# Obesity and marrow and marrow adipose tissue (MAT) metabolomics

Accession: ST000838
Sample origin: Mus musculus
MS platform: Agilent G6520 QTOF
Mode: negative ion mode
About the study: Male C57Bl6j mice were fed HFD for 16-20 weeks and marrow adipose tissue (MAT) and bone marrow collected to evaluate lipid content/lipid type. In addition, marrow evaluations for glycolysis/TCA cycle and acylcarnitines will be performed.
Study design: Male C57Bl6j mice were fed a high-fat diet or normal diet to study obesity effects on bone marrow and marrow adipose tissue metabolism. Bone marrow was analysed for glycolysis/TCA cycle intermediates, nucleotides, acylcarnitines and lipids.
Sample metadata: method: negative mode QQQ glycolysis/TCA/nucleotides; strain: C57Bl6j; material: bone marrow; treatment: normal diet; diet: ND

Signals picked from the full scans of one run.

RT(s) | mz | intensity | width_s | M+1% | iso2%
214 | 339.251 | 2.1e3 | 10 | - | -
215 | 392.218 | 3.9e3 | 24 | - | -
215 | 551.210 | 1.9e3 | 11 | - | -
215 | 646.312 | 1.2e3 | 32 | - | -
215 | 756.489 | 1.2e3 | 16 | - | -
215 | 297.157 | 1.1e3 | 21 | - | -
216 | 220.121 | 4.4e3 | 59 | - | -
216 | 400.100 | 1.5e3 | 48 | - | -
216 | 339.200 | 1.2e3 | 8 | - | -
217 | 218.051 | 2.1e3 | 20 | - | -
217 | 584.339 | 2.1e3 | 27 | - | -
217 | 617.282 | 1.9e3 | 14 | - | -
217 | 718.506 | 1.8e3 | 16 | 53 | -
217 | 183.024 | 1.8e3 | 14 | - | -
217 | 305.250 | 1.2e3 | 17 | - | -
217 | 494.153 | 1.0e3 | 9 | - | -
218 | 379.251 | 5.3e3 | 19 | 29 | 44
218 | 460.176 | 3.6e3 | 54 | 34 | -
218 | 618.283 | 2.5e3 | 45 | - | -
218 | 640.409 | 2.3e3 | 24 | 53 | -
218 | 371.197 | 1.8e3 | 19 | - | -
218 | 415.224 | 1.5e3 | 11 | - | -
218 | 664.420 | 1.5e3 | 28 | - | -
218 | 434.190 | 1.4e3 | 19 | - | -
218 | 826.537 | 1.3e3 | 17 | - | -
218 | 470.161 | 1.1e3 | 21 | - | -
218 | 419.218 | 1.0e3 | 7 | - | -
219 | 734.501 | 4.6e3 | 15 | 41 | 17
219 | 233.121 | 3.8e3 | 14 | - | -
219 | 259.123 | 2.1e3 | 11 | - | -
219 | 103.057 | 1.6e3 | 26 | - | -
219 | 403.210 | 1.3e3 | 15 | - | -
219 | 173.117 | 1.1e3 | 9 | - | -
219 | 766.533 | 1.0e3 | 14 | - | -
220 | 847.369 | 5.4e3 | 43 | - | -
220 | 316.121 | 5.0e3 | 88 | - | -
220 | 325.187 | 4.5e3 | 26 | 22 | -
220 | 486.189 | 4.1e3 | 25 | - | -
220 | 557.315 | 4.0e3 | 24 | 36 | -
220 | 452.128 | 3.9e3 | 5 | - | -
220 | 580.309 | 1.9e3 | 18 | - | -
220 | 373.197 | 1.8e3 | 19 | - | -
220 | 149.046 | 1.8e3 | 5 | - | -
220 | 99.011 | 1.6e3 | 50 | - | -
220 | 627.191 | 1.6e3 | 46 | - | -
220 | 426.159 | 1.6e3 | 8 | - | -
220 | 553.274 | 1.3e3 | 10 | - | -
220 | 802.540 | 1.2e3 | 13 | - | -
220 | 119.035 | 1.1e3 | 32 | - | -
220 | 720.514 | 1.1e3 | 13 | - | -
221 | 138.021 | 5.2e3 | 14 | - | -
221 | 187.128 | 2.9e3 | 6 | - | -
221 | 451.208 | 2.1e3 | 21 | - | -
221 | 317.212 | 1.7e3 | 11 | - | -
221 | 488.117 | 1.6e3 | 15 | - | -
221 | 365.209 | 1.6e3 | 8 | - | -
221 | 251.130 | 1.6e3 | 19 | - | -
221 | 488.184 | 1.4e3 | 18 | - | -
221 | 425.262 | 1.3e3 | 12 | - | -
221 | 379.092 | 1.2e3 | 6 | - | -
221 | 569.280 | 1.1e3 | 12 | - | -
222 | 339.026 | 4.2e3 | 50 | - | -
222 | 201.118 | 2.7e3 | 22 | - | -
222 | 277.213 | 1.7e3 | 9 | - | -
222 | 663.324 | 1.6e3 | 17 | - | -
222 | 773.435 | 1.6e3 | 13 | - | -
222 | 198.078 | 1.5e3 | 15 | - | -
222 | 581.313 | 1.4e3 | 17 | 41 | -
222 | 657.272 | 1.2e3 | 10 | - | -
223 | 265.063 | 4.8e3 | 63 | - | -
223 | 177.094 | 4.3e3 | 22 | - | -
223 | 277.162 | 4.1e3 | 17 | - | -
223 | 243.175 | 3.8e3 | 9 | - | -
223 | 206.987 | 3.7e3 | 29 | - | -
223 | 171.102 | 3.1e3 | 35 | - | -
223 | 487.261 | 3.1e3 | 13 | - | -
223 | 848.373 | 2.6e3 | 45 | 65 | -
223 | 311.160 | 2.2e3 | 19 | - | -
223 | 139.035 | 1.8e3 | 44 | - | -
223 | 331.250 | 1.4e3 | 11 | - | -
223 | 709.250 | 1.2e3 | 49 | - | -
223 | 414.268 | 1.1e3 | 8 | - | -
224 | 243.056 | 3.4e3 | 7 | - | -
224 | 480.161 | 1.6e3 | 56 | - | -
224 | 217.112 | 1.3e3 | 8 | - | -
224 | 110.977 | 1.1e3 | 15 | - | -
224 | 417.220 | 1.0e3 | 14 | - | -
224 | 434.203 | 1.0e3 | 13 | - | -
225 | 450.099 | 4.3e3 | 30 | - | -
225 | 772.433 | 3.4e3 | 10 | - | -
225 | 399.105 | 2.2e3 | 53 | - | -
225 | 241.218 | 1.7e3 | 49 | - | -
225 | 243.118 | 1.6e3 | 9 | - | -
225 | 937.335 | 1.3e3 | 50 | 53 | -
225 | 443.166 | 1.2e3 | 20 | - | -
226 | 303.144 | 2.6e3 | 14 | - | -
226 | 943.367 | 1.2e3 | 50 | - | -
227 | 656.255 | 3.1e3 | 46 | 37 | -
227 | 337.128 | 1.6e3 | 12 | - | -
227 | 275.160 | 1.1e3 | 32 | - | -
227 | 340.032 | 1.1e3 | 14 | - | -
227 | 255.378 | 1.0e3 | 40 | - | -
228 | 171.008 | 4.2e3 | 82 | - | -
228 | 206.051 | 3.1e3 | 11 | - | -
228 | 365.203 | 1.6e3 | 26 | - | -
229 | 586.099 | 2.7e3 | 35 | - | -
229 | 288.041 | 1.2e3 | 6 | - | -
229 | 118.076 | 1.2e3 | 44 | - | -
229 | 241.112 | 1.1e3 | 12 | - | -
229 | 163.042 | 1.1e3 | 21 | - | -
230 | 129.093 | 3.2e3 | 12 | - | -
230 | 171.135 | 2.5e3 | 14 | - | -
230 | 145.088 | 2.2e3 | 12 | - | -
230 | 318.101 | 1.8e3 | 15 | - | -
230 | 379.098 | 1.8e3 | 28 | - | -
230 | 489.251 | 1.7e3 | 27 | - | -
230 | 173.010 | 1.4e3 | 37 | - | -
230 | 744.222 | 1.4e3 | 59 | - | -
230 | 772.538 | 1.0e3 | 12 | - | -
231 | 708.246 | 3.3e3 | 55 | - | -
231 | 263.142 | 2.9e3 | 16 | - | -
231 | 714.278 | 2.5e3 | 55 | - | -
231 | 159.103 | 2.2e3 | 15 | - | -
231 | 395.244 | 1.9e3 | 31 | - | -
231 | 359.198 | 1.2e3 | 9 | - | -
231 | 486.307 | 1.1e3 | 32 | - | -
232 | 149.048 | 4.6e3 | 35 | - | -
232 | 374.194 | 2.2e3 | 8 | - | -
232 | 196.027 | 2.1e3 | 27 | - | -
232 | 426.161 | 1.8e3 | 6 | - | -
232 | 340.226 | 1.6e3 | 24 | - | -
232 | 410.161 | 1.3e3 | 9 | - | -
232 | 185.117 | 1.2e3 | 4 | - | -
232 | 440.189 | 1.2e3 | 9 | - | -
233 | 275.060 | 2.8e3 | 6 | - | -
233 | 187.119 | 1.9e3 | 16 | - | -
233 | 256.099 | 1.5e3 | 11 | - | -
233 | 343.225 | 1.2e3 | 5 | - | -
233 | 124.011 | 1.2e3 | 43 | - | -
234 | 112.052 | 2.5e3 | 109 | - | -
234 | 466.186 | 2.4e3 | 26 | 30 | -
234 | 149.988 | 1.6e3 | 10 | - | -
234 | 373.194 | 1.1e3 | 17 | - | -
234 | 494.160 | 1.1e3 | 12 | - | -
234 | 217.106 | 1.0e3 | 6 | - | -
235 | 462.980 | 3.7e3 | 23 | 18 | 94
235 | 406.203 | 2.7e3 | 19 | - | -
235 | 411.108 | 2.1e3 | 10 | - | -
235 | 635.292 | 1.9e3 | 14 | 50 | -
235 | 321.100 | 1.8e3 | 12 | - | -
235 | 423.215 | 1.5e3 | 18 | - | -
235 | 415.216 | 1.1e3 | 11 | - | -
236 | 229.156 | 4.4e3 | 29 | - | -
236 | 185.086 | 2.7e3 | 17 | - | -
236 | 279.083 | 2.5e3 | 18 | - | -
236 | 427.168 | 2.4e3 | 35 | - | -
236 | 318.096 | 2.2e3 | 13 | - | -
236 | 655.260 | 2.1e3 | 47 | - | -
236 | 419.224 | 1.7e3 | 26 | - | -
236 | 750.350 | 1.3e3 | 15 | - | -
236 | 215.166 | 1.1e3 | 10 | - | -
236 | 216.056 | 1.1e3 | 27 | - | -
236 | 715.300 | 1.1e3 | 15 | - | -
237 | 150.042 | 3.8e3 | 32 | - | -
237 | 750.256 | 2.8e3 | 39 | 41 | 50
237 | 87.010 | 1.8e3 | 16 | - | -
237 | 205.995 | 1.3e3 | 16 | - | -
237 | 466.975 | 1.1e3 | 27 | - | -
237 | 269.246 | 1.0e3 | 13 | - | -
238 | 196.076 | 5.2e3 | 53 | - | -
238 | 515.134 | 2.2e3 | 65 | - | -
238 | 511.178 | 1.6e3 | 27 | - | -
238 | 364.192 | 1.3e3 | 18 | - | -
238 | 517.131 | 1.1e3 | 27 | - | -
238 | 344.145 | 1.1e3 | 7 | - | -
238 | 584.345 | 1.1e3 | 12 | - | -
238 | 342.161 | 1.0e3 | 11 | - | -
238 | 188.030 | 1.0e3 | 13 | - | -
239 | 445.224 | 1.9e3 | 28 | 44 | -
239 | 414.217 | 1.9e3 | 11 | - | -
239 | 749.260 | 1.6e3 | 11 | - | -
239 | 598.320 | 1.5e3 | 11 | - | -
239 | 414.271 | 1.3e3 | 11 | - | -
240 | 88.042 | 5.3e3 | 33 | - | -
240 | 141.016 | 2.5e3 | 28 | - | -
240 | 291.161 | 1.6e3 | 11 | - | -
240 | 311.164 | 1.4e3 | 13 | - | -
240 | 309.168 | 1.4e3 | 10 | - | -
240 | 131.081 | 1.1e3 | 7 | - | -
241 | 291.080 | 5.5e3 | 15 | - | -
241 | 568.098 | 1.8e3 | 17 | - | -
241 | 228.965 | 1.6e3 | 44 | - | -
241 | 172.960 | 1.4e3 | 94 | - | -
241 | 288.043 | 1.3e3 | 18 | - | -
241 | 257.137 | 1.3e3 | 14 | - | -
241 | 431.226 | 1.2e3 | 23 | - | -
242 | 521.168 | 2.3e3 | 45 | 31 | -
242 | 182.979 | 2.1e3 | 47 | - | -
242 | 199.099 | 1.4e3 | 21 | - | -
242 | 261.055 | 1.2e3 | 18 | - | -
243 | 485.312 | 3.2e3 | 74 | - | -
243 | 286.043 | 3.1e3 | 39 | - | -
243 | 61.989 | 3.0e3 | 18 | - | -
243 | 238.095 | 1.9e3 | 37 | - | -
243 | 259.122 | 1.3e3 | 13 | - | -
243 | 503.266 | 1.2e3 | 28 | - | -
243 | 490.244 | 1.0e3 | 16 | - | -
244 | 227.141 | 4.3e3 | 16 | - | -
244 | 187.110 | 1.7e3 | 8 | - | -
244 | 180.062 | 1.4e3 | 29 | - | -
244 | 217.110 | 1.3e3 | 12 | - | -
245 | 239.081 | 5.3e3 | 80 | - | -
245 | 424.163 | 1.7e3 | 9 | - | -
245 | 403.201 | 1.3e3 | 59 | - | -
245 | 345.149 | 1.1e3 | 25 | - | -
246 | 423.105 | 2.3e3 | 25 | - | -
246 | 245.109 | 1.8e3 | 8 | - | -
246 | 487.249 | 1.7e3 | 11 | - | -
246 | 811.970 | 1.7e3 | 11 | - | -
246 | 418.117 | 1.5e3 | 35 | - | -
246 | 247.110 | 1.4e3 | 18 | - | -
246 | 431.233 | 1.3e3 | 5 | - | -
246 | 285.110 | 1.1e3 | 6 | - | -
247 | 392.187 | 4.2e3 | 6 | - | -
247 | 360.167 | 2.7e3 | 12 | - | -
247 | 812.977 | 2.2e3 | 12 | 88 | -
247 | 198.075 | 2.1e3 | 17 | - | -
247 | 215.139 | 2.1e3 | 25 | - | -
247 | 256.095 | 1.4e3 | 7 | - | -
247 | 812.516 | 1.3e3 | 10 | - | -
247 | 428.168 | 1.2e3 | 27 | - | -
247 | 152.122 | 1.1e3 | 19 | - | -
247 | 358.194 | 1.1e3 | 7 | - | -
247 | 489.257 | 1.1e3 | 8 | - | -
248 | 390.178 | 4.3e3 | 11 | - | -
248 | 694.417 | 2.9e3 | 25 | - | -
248 | 540.342 | 2.2e3 | 19 | - | -
248 | 367.214 | 1.9e3 | 20 | - | -
248 | 255.051 | 1.9e3 | 14 | - | -
248 | 243.083 | 1.7e3 | 5 | - | -
248 | 543.148 | 1.5e3 | 24 | - | -
248 | 365.206 | 1.4e3 | 13 | - | -
248 | 354.238 | 1.3e3 | 15 | - | -
249 | 261.127 | 2.3e3 | 12 | - | -
249 | 407.212 | 2.2e3 | 41 | - | -
249 | 319.098 | 2.0e3 | 23 | - | -
249 | 189.115 | 2.0e3 | 11 | - | -
249 | 326.209 | 1.9e3 | 26 | - | -
249 | 157.087 | 1.3e3 | 18 | - | -
249 | 411.254 | 1.1e3 | 9 | - | -
250 | 223.079 | 4.4e3 | 17 | - | -
250 | 318.085 | 2.3e3 | 10 | - | -
250 | 405.209 | 2.3e3 | 36 | - | -
250 | 370.234 | 1.9e3 | 25 | - | -
250 | 317.133 | 1.4e3 | 18 | - | -
250 | 180.058 | 1.3e3 | 15 | - | -
250 | 258.179 | 1.1e3 | 13 | - | -
250 | 432.225 | 1.1e3 | 9 | - | -
251 | 331.252 | 1.9e3 | 19 | - | -
251 | 488.251 | 1.3e3 | 13 | - | -
251 | 431.223 | 1.3e3 | 6 | - | -
251 | 642.319 | 1.2e3 | 10 | - | -
251 | 101.061 | 1.2e3 | 10 | - | -
251 | 340.221 | 1.1e3 | 13 | - | -
252 | 293.078 | 2.2e3 | 27 | - | -
252 | 465.190 | 1.6e3 | 9 | - | -
252 | 409.218 | 1.6e3 | 15 | - | -
252 | 235.111 | 1.6e3 | 37 | - | -
252 | 695.421 | 1.4e3 | 22 | - | -
252 | 143.071 | 1.1e3 | 11 | - | -
253 | 461.220 | 3.1e3 | 13 | - | -
253 | 452.106 | 2.4e3 | 9 | - | -
253 | 201.126 | 2.3e3 | 10 | - | -
253 | 371.235 | 1.9e3 | 18 | - | -
253 | 383.240 | 1.7e3 | 32 | - | -
253 | 355.240 | 1.6e3 | 18 | - | -
253 | 415.228 | 1.0e3 | 5 | - | -
254 | 431.229 | 1.4e3 | 16 | - | -
254 | 283.088 | 1.1e3 | 17 | - | -
255 | 377.089 | 4.8e3 | 38 | - | -
255 | 173.096 | 3.6e3 | 34 | - | -
255 | 429.241 | 2.1e3 | 6 | 38 | -
255 | 243.083 | 1.8e3 | 17 | - | -
255 | 640.385 | 1.7e3 | 13 | 53 | -
255 | 932.503 | 1.7e3 | 13 | 95 | -
255 | 303.237 | 1.4e3 | 10 | - | -
255 | 213.128 | 1.2e3 | 9 | - | -
255 | 94.926 | 1.2e3 | 32 | - | -
255 | 263.138 | 1.2e3 | 5 | - | -
255 | 474.246 | 1.1e3 | 15 | - | -
255 | 417.215 | 1.1e3 | 27 | - | -
255 | 489.264 | 1.1e3 | 14 | - | -
255 | 462.238 | 1.0e3 | 11 | - | -
255 | 157.016 | 1.0e3 | 21 | - | -
255 | 174.044 | 1.0e3 | 30 | - | -
255 | 654.272 | 1.0e3 | 10 | - | -
256 | 693.330 | 2.4e3 | 8 | - | -
256 | 473.265 | 2.3e3 | 8 | - | -
256 | 393.218 | 2.2e3 | 9 | - | -
256 | 265.134 | 2.1e3 | 7 | - | -
256 | 437.078 | 2.1e3 | 41 | - | -
256 | 399.230 | 2.1e3 | 9 | - | -
256 | 397.250 | 1.7e3 | 23 | - | -
256 | 914.517 | 1.5e3 | 11 | 74 | -
256 | 527.320 | 1.4e3 | 36 | - | -
256 | 488.262 | 1.2e3 | 16 | - | -
256 | 269.248 | 1.1e3 | 27 | - | -
256 | 931.496 | 1.1e3 | 12 | 82 | -
257 | 92.929 | 1.8e3 | 28 | - | -
257 | 176.046 | 1.4e3 | 104 | - | -
257 | 442.266 | 1.2e3 | 18 | - | -
257 | 275.058 | 1.1e3 | 18 | - | -
257 | 375.210 | 1.1e3 | 11 | - | -
258 | 502.257 | 1.4e3 | 8 | - | -
258 | 530.292 | 1.3e3 | 22 | - | -
258 | 274.174 | 1.2e3 | 14 | - | -
259 | 757.921 | 2.8e3 | 11 | 91 | -
259 | 241.120 | 2.8e3 | 10 | - | -
259 | 427.255 | 2.3e3 | 14 | - | -
259 | 243.173 | 1.9e3 | 15 | - | -
259 | 277.151 | 1.8e3 | 14 | - | -
259 | 395.108 | 1.8e3 | 22 | - | -
259 | 487.274 | 1.5e3 | 4 | - | -
259 | 463.234 | 1.5e3 | 19 | - | -
259 | 406.208 | 1.5e3 | 15 | - | -
259 | 471.112 | 1.4e3 | 35 | - | -
259 | 586.341 | 1.2e3 | 29 | - | -
259 | 344.186 | 1.1e3 | 9 | - | -
260 | 574.311 | 1.1e3 | 13 | - | -
261 | 221.094 | 2.7e3 | 28 | - | -
261 | 401.231 | 1.1e3 | 17 | - | -
262 | 192.991 | 1.6e3 | 23 | - | -
262 | 255.054 | 1.2e3 | 6 | - | -
262 | 490.242 | 1.1e3 | 12 | - | -
262 | 223.979 | 1.0e3 | 8 | - | -
263 | 447.199 | 5.0e3 | 10 | - | -
263 | 259.130 | 1.7e3 | 12 | - | -
263 | 407.205 | 1.5e3 | 21 | - | -
263 | 470.265 | 1.4e3 | 8 | - | -
263 | 371.229 | 1.4e3 | 10 | - | -
263 | 188.105 | 1.3e3 | 22 | - | -
263 | 256.095 | 1.1e3 | 10 | - | -
265 | 300.043 | 1.4e3 | 16 | - | -
265 | 428.251 | 1.3e3 | 19 | - | -
265 | 414.262 | 1.2e3 | 16 | - | -
265 | 700.384 | 1.2e3 | 8 | - | -
265 | 449.204 | 1.1e3 | 8 | - | -
266 | 201.128 | 3.3e3 | 29 | - | -
266 | 196.031 | 2.0e3 | 16 | - | -
266 | 524.182 | 1.9e3 | 14 | - | -
266 | 541.312 | 1.2e3 | 20 | - | -
267 | 427.251 | 1.8e3 | 18 | - | -
267 | 357.216 | 1.5e3 | 32 | - | -
267 | 428.183 | 1.4e3 | 9 | - | -
268 | 178.023 | 5.4e3 | 14 | - | -
268 | 542.327 | 1.6e3 | 31 | - | -
268 | 500.274 | 1.3e3 | 17 | - | -
269 | 496.168 | 2.1e3 | 16 | 35 | -
269 | 330.074 | 2.0e3 | 18 | - | -
269 | 486.260 | 1.4e3 | 13 | - | -
269 | 582.146 | 1.2e3 | 11 | - | -
269 | 259.078 | 1.2e3 | 15 | - | -
270 | 173.009 | 2.2e3 | 46 | - | -
270 | 214.066 | 1.3e3 | 14 | - | -
270 | 229.084 | 1.3e3 | 9 | - | -
270 | 487.271 | 1.2e3 | 7 | - | -
270 | 485.299 | 1.0e3 | 18 | - | -
271 | 231.135 | 2.3e3 | 24 | - | -
271 | 341.010 | 1.9e3 | 14 | - | -
271 | 329.234 | 1.8e3 | 16 | - | -
271 | 131.056 | 1.1e3 | 5 | - | -
272 | 173.095 | 2.4e3 | 19 | - | -
272 | 265.133 | 1.8e3 | 23 | - | -
272 | 486.137 | 1.3e3 | 11 | - | -
272 | 274.177 | 1.2e3 | 10 | - | -
272 | 251.110 | 1.2e3 | 9 | - | -
273 | 518.148 | 1.8e3 | 16 | - | -
273 | 279.146 | 1.6e3 | 15 | - | -
273 | 406.194 | 1.3e3 | 10 | - | -
273 | 405.206 | 1.3e3 | 9 | - | -
273 | 311.168 | 1.0e3 | 27 | - | -
274 | 187.110 | 3.6e3 | 29 | - | -
274 | 877.448 | 1.8e3 | 11 | 92 | -
274 | 258.182 | 1.3e3 | 24 | - | -
275 | 490.235 | 1.1e3 | 12 | - | -
275 | 399.229 | 1.1e3 | 19 | - | -
275 | 263.140 | 1.0e3 | 21 | - | -
275 | 328.193 | 1.0e3 | 11 | - | -
277 | 247.044 | 5.3e3 | 39 | - | -
277 | 208.937 | 1.5e3 | 25 | - | -
277 | 239.082 | 1.0e3 | 7 | - | -
278 | 261.136 | 4.9e3 | 11 | 19 | -
278 | 238.027 | 2.4e3 | 11 | - | -
278 | 163.042 | 1.8e3 | 33 | - | -
278 | 393.219 | 1.4e3 | 9 | - | -
278 | 240.024 | 1.2e3 | 10 | - | -
278 | 383.244 | 1.2e3 | 12 | - | -
278 | 319.141 | 1.1e3 | 7 | - | -
279 | 381.114 | 3.7e3 | 12 | - | -
279 | 414.074 | 2.2e3 | 10 | - | -
